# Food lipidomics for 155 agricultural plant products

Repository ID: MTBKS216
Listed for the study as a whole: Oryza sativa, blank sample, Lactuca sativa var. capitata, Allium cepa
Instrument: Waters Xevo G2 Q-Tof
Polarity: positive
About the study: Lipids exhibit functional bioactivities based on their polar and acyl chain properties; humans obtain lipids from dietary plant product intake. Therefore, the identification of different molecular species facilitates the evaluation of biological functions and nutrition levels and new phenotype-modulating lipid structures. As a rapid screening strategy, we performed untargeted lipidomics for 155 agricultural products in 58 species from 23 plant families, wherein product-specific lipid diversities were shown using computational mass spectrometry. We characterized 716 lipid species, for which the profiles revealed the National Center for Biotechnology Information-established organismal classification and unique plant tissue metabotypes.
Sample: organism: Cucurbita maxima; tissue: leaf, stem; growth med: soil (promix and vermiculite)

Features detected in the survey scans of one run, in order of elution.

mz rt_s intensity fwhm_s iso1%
998.968 521 5.6e2 9 80
863.773 521 4.7e2 6 -
691.499 521 3.5e2 7 -
1126.898 521 3.5e2 4 -
671.449 521 3.0e2 6 -
745.662 522 9.2e2 6 -
893.538 522 8.5e2 7 69
545.504 522 8.2e2 6 -
710.464 522 7.3e2 9 -
392.285 522 6.1e2 10 -
712.492 522 5.3e2 9 -
279.237 522 5.2e2 3 -
892.515 522 3.9e2 7 -
1044.870 522 3.6e2 6 -
802.743 523 1.6e3 6 54
191.178 523 8.4e2 7 -
545.513 523 6.8e2 5 -
693.708 523 4.3e2 7 -
758.548 523 3.7e2 5 -
673.481 523 3.1e2 4 -
1021.829 524 1.5e3 3 -
661.591 524 8.0e2 6 -
732.663 524 4.5e2 11 -
381.352 524 4.1e2 5 -
680.619 524 3.9e2 6 -
695.575 524 9.1e2 3 62
662.598 524 8.1e2 4 -
689.487 524 8.1e2 9 -
725.726 524 7.2e2 7 -
951.801 524 6.4e2 3 -
779.478 524 6.2e2 7 -
167.036 524 4.7e2 11 -
671.470 524 3.3e2 4 -
907.511 524 3.1e2 4 -
255.215 525 1.5e3 4 -
781.472 525 6.7e2 4 -
1020.832 525 5.3e2 6 -
995.863 525 4.7e2 5 -
695.458 525 4.3e2 7 -
731.635 525 4.0e2 3 -
584.610 525 3.6e2 5 -
565.585 526 1.6e3 8 46
535.441 526 8.4e2 7 -
712.482 526 5.7e2 7 -
751.722 526 4.6e2 4 -
865.793 526 4.2e2 7 77
1007.843 526 3.5e2 6 -
393.348 526 3.7e2 8 -
994.851 527 9.4e2 4 -
927.812 527 8.2e2 5 -
995.839 527 5.7e2 5 -
369.349 528 5.4e2 4 -
750.712 528 4.1e2 3 -
716.520 528 3.8e2 9 -
1021.809 528 1.4e3 3 -
583.630 528 1.1e3 2 -
892.820 528 3.6e2 2 -
999.959 528 3.0e2 4 -
1005.815 528 6.5e2 5 -
855.743 528 4.3e2 3 -
888.777 528 3.4e2 2 -
1022.890 529 1.3e3 3 -
994.839 529 8.6e2 3 -
725.707 529 5.5e2 8 -
928.827 529 3.9e2 2 -
747.599 529 3.4e2 9 -
1023.896 529 1.5e3 5 32
749.603 529 5.5e2 2 -
757.563 529 3.4e2 4 -
700.654 530 1.6e3 3 56
690.513 530 6.6e2 2 -
1020.800 530 5.5e2 8 -
994.872 530 4.1e2 1 -
967.821 530 3.9e2 1 -
838.804 530 3.8e2 4 -
757.547 530 3.6e2 5 -
711.474 530 3.0e2 1 -
395.361 530 1.5e3 3 -
710.483 530 4.9e2 3 -
1006.830 530 4.7e2 4 -
776.736 530 3.7e2 3 -
693.625 530 1.1e3 1 -
701.653 530 7.7e2 4 -
872.565 530 7.6e2 5 -
891.821 530 7.5e2 3 -
646.646 530 6.7e2 5 -
999.968 530 4.9e2 1 -
892.802 530 4.3e2 2 -
891.788 530 3.5e2 4 -
1219.370 530 4.5e2 2 -
371.316 530 4.1e2 2 -
1297.045 530 3.2e2 3 44
918.822 531 1.2e3 1 -
537.441 531 1.0e3 17 -
712.480 531 6.4e2 1 -
780.539 531 3.9e2 2 -
917.827 531 1.0e3 7 -
149.024 531 8.9e2 22 -
893.536 531 7.8e2 8 -
671.463 531 4.4e2 3 -
